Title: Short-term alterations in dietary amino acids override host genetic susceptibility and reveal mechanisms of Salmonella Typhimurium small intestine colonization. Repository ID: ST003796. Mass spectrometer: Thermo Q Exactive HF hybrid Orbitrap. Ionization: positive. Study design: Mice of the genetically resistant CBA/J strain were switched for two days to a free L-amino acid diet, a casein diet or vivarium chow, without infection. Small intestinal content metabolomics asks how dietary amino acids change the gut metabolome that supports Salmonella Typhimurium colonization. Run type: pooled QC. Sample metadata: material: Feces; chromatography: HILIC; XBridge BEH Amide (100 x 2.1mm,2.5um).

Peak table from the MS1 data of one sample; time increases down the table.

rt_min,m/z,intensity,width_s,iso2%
3.69,169.101,8.9e5,17,-
3.69,131.086,5.2e5,19,-
3.70,133.331,3.0e6,6,-
3.71,500.284,2.4e6,20,-
3.71,533.295,2.1e6,20,-
3.71,537.328,1.7e6,20,-
3.71,534.308,1.5e6,20,-
3.71,133.580,1.4e6,22,-
3.71,114.730,1.1e6,19,-
3.71,128.062,9.7e5,19,-
3.71,126.022,1.6e6,6,-
3.71,534.309,1.4e6,5,-
3.71,464.263,1.1e6,18,-
3.71,199.148,9.8e5,17,-
3.71,530.206,7.5e5,22,-
3.71,263.142,5.0e5,11,-
3.71,1031.654,3.9e5,4,-
3.72,185.133,7.5e5,11,-
3.73,213.164,5.4e5,3,-
3.74,501.288,7.4e5,22,-
3.74,498.267,4.5e5,10,-
3.74,156.093,4.1e5,16,-
3.74,1033.093,6.5e5,10,-
3.74,533.550,6.3e5,20,-
3.74,129.073,6.0e5,28,-
3.75,208.064,8.3e5,18,-
3.75,516.281,5.6e5,4,-
3.76,533.101,5.2e5,9,-
3.81,532.314,1.1e6,10,-
3.81,539.284,4.4e5,6,-
3.82,114.066,5.6e5,7,-
3.82,427.292,8.3e5,8,-
3.82,364.223,5.0e5,7,-
3.83,531.310,3.1e6,14,-
3.84,316.223,1.3e6,10,-
3.84,265.155,1.1e6,7,-
3.86,103.837,7.8e5,7,-
3.86,103.838,1.5e6,8,-
3.86,104.377,1.4e6,4,-
3.86,298.115,1.1e6,7,-
3.86,514.283,5.9e5,8,-
3.88,106.111,1.9e6,5,-
3.88,106.114,1.1e6,6,-
3.88,207.207,5.3e5,5,-
3.88,533.349,1.3e6,8,-
3.88,512.345,6.8e5,8,-
3.88,218.139,5.5e5,7,-
3.89,336.137,8.9e5,8,-
3.89,231.170,3.5e6,2,-
3.89,104.377,1.2e6,4,-
3.89,126.066,5.8e5,7,-
3.89,516.277,4.2e5,7,-
3.92,556.298,2.8e6,6,-
3.92,74.096,1.8e6,7,-
3.92,502.323,6.4e5,7,-
3.92,746.462,5.9e5,7,-
3.94,74.096,1.8e6,3,-
3.94,497.305,3.9e5,15,-
3.95,633.409,2.5e6,6,-
3.95,615.354,5.5e5,9,-
3.95,562.361,4.3e5,8,-
3.95,619.410,4.1e5,4,-
3.95,160.133,2.0e6,7,-
3.95,533.306,7.8e5,4,-
3.96,92.037,9.9e5,9,-
3.96,561.357,1.2e6,8,-
3.96,634.413,5.1e5,5,-
3.96,374.276,4.0e5,8,-
3.97,614.351,1.8e6,10,-
3.98,575.356,1.3e6,6,-
3.99,149.137,8.2e5,9,-
4.00,450.139,4.1e5,8,-
4.00,293.113,5.8e5,6,-
4.00,213.102,4.0e5,7,-
4.01,134.129,7.0e5,5,-
4.04,797.468,1.1e6,10,-
4.04,721.507,4.0e5,12,-
4.06,92.037,7.1e5,18,-
4.07,519.310,1.9e6,14,-
4.07,360.260,9.1e5,6,-
4.07,92.037,6.6e5,1,-
4.07,513.300,6.9e5,12,-
4.08,478.262,5.5e5,16,-
4.09,520.314,5.1e5,12,-
4.09,289.223,4.7e5,13,-
4.10,302.207,1.1e6,9,-
4.10,496.273,9.0e5,15,5
4.10,565.155,8.9e5,9,7
4.12,112.050,2.8e6,1,-
4.12,140.071,2.1e6,2,-
4.13,74.096,2.8e6,2,-
4.14,74.096,3.1e6,2,-
4.15,304.176,2.2e6,6,-
4.15,228.098,2.0e6,2,-
4.15,286.140,5.6e5,12,-
4.16,286.151,7.9e5,7,-
4.17,434.327,2.2e6,11,-
4.17,413.276,8.6e5,8,-
4.17,467.250,6.8e5,5,-
4.18,263.142,9.2e5,6,-
4.19,74.096,3.2e6,3,-
4.19,435.330,6.1e5,11,-
4.20,514.284,6.6e5,12,-
4.20,229.101,4.6e5,9,-
4.21,270.192,9.6e5,8,-
4.21,114.066,6.1e5,14,-
4.21,339.141,5.7e5,6,-
4.21,549.321,1.4e6,14,-
4.22,250.080,1.0e6,9,-
4.22,316.223,9.9e5,7,-
4.22,359.135,4.4e5,7,-
4.23,137.046,2.1e6,1,-
4.23,230.102,4.9e5,7,-
4.24,295.165,2.0e6,7,-
4.24,533.272,9.7e5,7,-
4.24,265.155,2.6e6,6,-
4.24,160.133,4.1e5,1,-
4.24,90.092,1.1e6,3,-
4.25,457.194,5.5e5,8,-
4.26,141.034,2.2e6,2,-
4.26,328.223,1.8e6,13,-
4.26,160.133,1.7e6,1,-
4.28,148.043,1.9e6,16,-
4.28,500.167,1.8e6,4,4
4.28,548.296,5.6e5,8,-
4.29,447.092,5.6e5,8,-
4.30,74.096,3.4e6,7,-
4.30,84.081,4.9e5,2,-
4.30,431.286,4.9e5,6,-
4.30,630.382,4.6e5,10,-
4.32,273.076,1.9e6,7,-
4.33,313.125,5.0e5,6,-
4.33,104.107,3.1e6,3,-
4.33,537.169,1.5e6,6,-
4.33,84.081,8.9e5,2,-
4.34,291.070,1.6e6,8,-
4.34,541.157,1.1e6,6,-
4.34,295.058,5.9e5,7,-
4.34,287.146,1.9e6,4,-
4.34,138.049,7.1e5,8,-
4.34,559.151,4.7e5,5,-
4.35,332.124,1.4e6,5,-
4.36,74.096,3.4e6,1,-
4.36,127.123,1.9e6,7,-
4.36,84.081,9.8e5,5,-
4.36,92.037,6.3e5,22,-
4.38,134.118,4.1e5,7,-
4.38,219.182,4.0e5,5,-
4.40,361.256,7.2e5,6,-
4.40,336.192,5.3e5,9,-
4.41,74.096,3.1e6,2,-
4.42,152.057,1.9e6,2,-
4.43,302.207,1.1e6,21,-
4.43,498.282,4.6e5,6,-
4.43,173.140,6.8e5,7,-
4.44,74.096,3.0e6,2,-
4.44,268.104,1.8e6,1,-
4.44,329.149,4.5e5,7,-
4.46,326.207,7.0e5,27,-
4.47,74.096,3.3e6,9,-
4.47,302.150,8.1e5,4,8
4.47,314.092,7.4e5,4,6
4.47,327.152,6.5e5,4,-
4.47,150.078,5.2e5,6,-
4.47,332.182,4.1e5,13,-
4.48,548.316,4.2e5,7,-
4.49,192.088,1.2e6,8,-
4.49,285.075,6.7e5,5,-
4.49,385.160,6.2e5,4,-
4.49,362.217,1.7e6,6,-
4.49,190.071,8.0e5,2,-
4.49,698.194,4.1e5,3,-
4.49,568.291,9.3e5,8,6
4.49,475.135,5.7e5,3,-
4.50,116.082,1.0e6,6,-
4.50,528.299,9.5e5,9,-
4.50,188.092,4.2e5,5,-
4.50,120.102,2.5e6,9,-
4.50,255.065,2.1e6,5,-
4.50,375.187,1.6e6,6,-
4.50,135.030,5.6e5,6,-
4.51,153.054,7.0e5,6,-
4.51,190.071,9.8e5,3,-
4.52,182.081,2.3e6,2,-
4.54,130.050,5.9e5,6,-
4.54,717.061,5.7e5,7,-
4.54,709.073,5.5e5,7,-
4.55,532.294,1.5e6,9,5
4.55,713.067,1.2e6,7,81
4.55,711.070,9.9e5,7,-
4.55,700.386,8.0e5,7,-
4.55,249.127,6.5e5,7,-
4.56,126.022,4.5e5,5,-
4.57,148.043,1.4e6,2,-
4.57,597.287,1.3e6,8,-
4.57,217.097,4.8e5,6,-
4.58,549.320,1.8e6,8,-
4.59,183.085,7.9e5,7,-
4.60,346.161,1.0e6,5,-
4.60,349.151,5.4e5,6,-
